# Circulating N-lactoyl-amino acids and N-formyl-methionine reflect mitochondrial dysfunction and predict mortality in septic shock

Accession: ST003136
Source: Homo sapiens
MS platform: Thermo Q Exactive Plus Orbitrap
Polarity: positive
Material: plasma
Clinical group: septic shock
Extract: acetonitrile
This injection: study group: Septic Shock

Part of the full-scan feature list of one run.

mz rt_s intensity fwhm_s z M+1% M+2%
184.061 228 2.0e5 5 - - -
588.094 228 1.7e5 7 - - -
290.179 228 1.6e5 6 - - -
293.138 228 1.5e5 5 - - -
275.106 228 1.4e5 9 - - -
524.369 228 1.4e5 5 - - -
171.138 228 1.4e5 5 - - -
115.039 228 1.3e5 5 - - -
256.224 228 1.2e5 5 - - -
277.141 228 1.2e5 5 - - -
128.107 228 1.2e5 11 - - -
187.097 228 1.2e5 6 - - -
192.038 228 1.1e5 5 - - -
105.070 228 1.1e5 16 - - -
608.191 228 1.1e5 6 - - -
89.035 228 9.9e4 8 - - -
122.081 229 1.3e6 12 - - -
221.092 229 9.7e5 5 - - -
149.023 229 6.8e5 8 - - -
313.176 229 6.4e5 6 1 16 -
275.160 229 6.1e5 6 - - -
100.112 229 4.6e5 10 - - -
450.176 229 4.0e5 6 - - -
317.100 229 3.8e5 5 - - -
112.039 229 3.5e5 5 - - -
262.960 229 3.4e5 5 - - -
160.133 229 3.3e5 8 - - -
257.150 229 3.2e5 6 - - -
189.069 229 3.1e5 7 - - -
129.091 229 2.8e5 5 - - -
256.139 229 2.8e5 6 - - -
231.134 229 2.7e5 6 - - -
216.123 229 2.5e5 5 - - -
492.317 229 2.5e5 6 - - -
167.034 229 2.4e5 5 - - -
152.043 229 2.1e5 7 - - -
328.212 229 1.9e5 22 - - -
223.054 229 1.8e5 7 - - -
185.117 229 1.8e5 14 - - -
132.102 229 1.5e5 9 - - -
178.053 229 1.3e5 11 - - -
228.098 229 1.2e5 6 - - -
277.209 229 1.2e5 5 - - -
277.080 229 1.2e5 7 - - -
166.050 229 1.1e5 5 - - -
206.045 229 1.1e5 8 - - -
274.119 230 9.1e5 6 1 16 -
419.164 230 8.5e5 6 1 22 -
229.118 230 4.9e5 5 - - -
100.022 230 4.4e5 5 - - -
261.095 230 4.2e5 9 - - -
266.033 230 2.7e5 5 - - -
297.142 230 2.4e5 5 - - -
303.074 230 2.1e5 15 - - -
335.158 230 2.1e5 9 - - -
269.139 230 2.1e5 7 - - -
297.108 230 2.0e5 5 - - -
246.043 230 2.0e5 5 - - -
273.145 230 1.9e5 5 - - -
340.176 230 1.7e5 5 - - -
551.219 230 1.7e5 5 - - -
264.054 230 1.7e5 5 - - -
242.048 230 1.6e5 4 - - -
541.265 230 1.3e5 5 - - -
347.222 230 1.1e5 5 - - -
292.970 230 1.1e5 5 - - -
365.232 230 1.0e5 5 - - -
444.223 230 9.8e4 5 - - -
346.064 231 1.7e6 9 1 10 8
309.133 231 1.6e6 6 1 16 -
354.191 231 8.0e5 6 1 21 -
266.139 231 5.8e5 7 - - -
125.096 231 5.3e5 6 - - -
161.117 231 4.8e5 6 - - -
137.046 231 4.3e5 9 - - -
570.321 231 3.5e5 5 1 29 -
326.160 231 2.8e5 6 - - -
167.045 231 2.7e5 5 - - -
97.101 231 1.6e5 5 - - -
275.091 231 1.5e5 6 - - -
269.088 231 1.2e5 7 - - -
291.122 231 1.1e5 6 - - -
300.057 231 9.7e4 5 - - -
360.069 232 1.1e6 7 1 16 -
367.187 232 5.9e5 5 1 20 -
225.062 232 5.0e5 5 - - -
118.065 232 4.7e5 12 - - -
347.089 232 4.3e5 5 1 16 -
355.114 232 3.7e5 6 - - -
144.045 232 2.8e5 6 - - -
148.097 232 2.6e5 5 - - -
338.087 232 2.5e5 6 - - -
501.117 232 2.3e5 7 - - -
287.160 232 1.8e5 9 - - -
528.317 232 1.6e5 6 - - -
179.074 232 1.5e5 6 - - -
683.198 232 1.5e5 7 - - -
376.043 232 1.2e5 5 - - -
269.150 232 1.1e5 11 - - -
222.076 232 1.1e5 9 - - -
